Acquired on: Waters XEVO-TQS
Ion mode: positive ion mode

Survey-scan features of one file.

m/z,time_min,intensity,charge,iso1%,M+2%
431.855,3.71,5.9e6,-,-,-
431.791,3.73,6.0e6,-,-,-
432.239,3.73,5.7e6,-,-,-
432.303,3.73,4.5e6,-,-,-
432.175,3.74,6.1e6,-,-,-
431.727,3.74,5.8e6,-,-,-
431.663,3.74,5.4e6,-,-,-
432.111,3.74,5.3e6,-,-,-
431.599,3.74,5.2e6,-,-,-
432.047,3.78,5.5e6,-,-,-
432.367,3.78,4.2e6,-,-,-
431.535,3.78,4.1e6,-,-,-
172.762,3.86,4.6e6,-,-,-
173.274,3.98,4.5e6,-,-,-
181.146,3.98,4.2e6,-,-,-
173.338,4.04,4.3e6,-,-,-
127.702,4.04,3.9e6,-,-,-
476.722,4.06,4.4e6,-,-,-
476.082,4.08,1.3e7,-,-,-
476.338,4.08,9.0e6,-,-,-
475.762,4.08,8.9e6,-,-,-
475.634,4.08,8.4e6,-,-,-
476.274,4.08,7.9e6,-,-,-
475.570,4.08,7.5e6,-,-,-
476.466,4.08,7.0e6,-,-,-
476.402,4.08,6.1e6,-,-,-
475.954,4.09,9.1e6,-,-,-
476.146,4.09,9.0e6,-,-,-
475.698,4.09,8.1e6,-,-,-
476.018,4.11,9.4e6,-,-,-
476.210,4.11,9.4e6,-,-,-
475.890,4.13,1.1e7,-,-,-
475.826,4.13,9.6e6,-,-,-
173.018,4.24,4.6e6,-,-,-
172.890,4.29,4.8e6,-,-,-
173.402,4.31,4.8e6,-,-,-
559.929,4.39,4.0e6,-,-,-
519.798,4.43,1.4e7,-,-,-
519.862,4.43,1.2e7,-,-,-
519.670,4.43,1.1e7,-,-,-
520.438,4.43,1.0e7,-,-,-
520.374,4.43,9.1e6,-,-,-
519.606,4.43,8.9e6,-,-,-
520.886,4.43,4.4e6,-,-,-
521.206,4.43,4.1e6,-,-,-
520.054,4.44,1.7e7,-,-,-
519.990,4.44,1.5e7,-,-,-
520.182,4.44,1.4e7,-,-,-
520.118,4.44,1.4e7,-,-,-
519.926,4.44,1.4e7,-,-,-
520.246,4.44,1.3e7,-,-,-
520.310,4.44,1.2e7,-,-,-
519.734,4.44,1.1e7,-,-,-
520.502,4.44,7.7e6,-,-,-
519.542,4.44,7.5e6,-,-,-
520.566,4.44,6.1e6,-,-,-
520.630,4.44,5.1e6,-,-,-
520.694,4.44,5.0e6,-,-,-
520.758,4.44,4.6e6,-,-,-
132.631,4.46,4.0e6,-,-,-
173.850,4.51,4.1e6,-,-,-
132.951,4.53,4.0e6,-,-,-
172.826,4.60,4.5e6,-,-,-
490.099,4.68,5.9e6,-,-,-
489.651,4.68,5.5e6,-,-,-
490.227,4.68,5.3e6,-,-,-
489.779,4.68,5.2e6,-,-,-
489.587,4.68,5.0e6,-,-,-
490.035,4.68,4.7e6,-,-,-
489.971,4.68,4.4e6,-,-,-
490.291,4.68,4.4e6,-,-,-
489.907,4.68,4.1e6,-,-,-
490.163,4.70,5.6e6,-,-,-
489.715,4.70,4.4e6,-,-,-
604.220,4.70,4.2e6,-,-,-
565.305,4.73,4.5e6,-,-,-
604.092,4.73,3.8e6,-,-,-
563.961,4.75,1.6e7,-,-,-
564.089,4.75,1.5e7,-,-,-
564.025,4.75,1.4e7,-,-,-
563.897,4.75,1.4e7,-,-,-
563.833,4.75,1.3e7,-,-,-
564.153,4.75,1.3e7,-,-,-
564.217,4.75,1.3e7,-,-,-
563.769,4.75,1.2e7,-,-,-
564.281,4.75,1.1e7,-,-,-
563.705,4.75,1.1e7,-,-,-
564.409,4.75,9.8e6,-,-,-
563.641,4.75,9.6e6,-,-,-
564.345,4.75,9.4e6,-,-,-
563.577,4.75,9.3e6,-,-,-
564.537,4.75,9.1e6,-,-,-
564.473,4.75,8.7e6,-,-,-
563.513,4.75,6.6e6,-,-,-
564.601,4.75,5.6e6,-,-,-
564.793,4.75,5.4e6,-,-,-
564.665,4.75,5.4e6,-,-,-
565.241,4.75,5.2e6,-,-,-
564.729,4.75,5.0e6,-,-,-
565.177,4.75,4.8e6,-,-,-
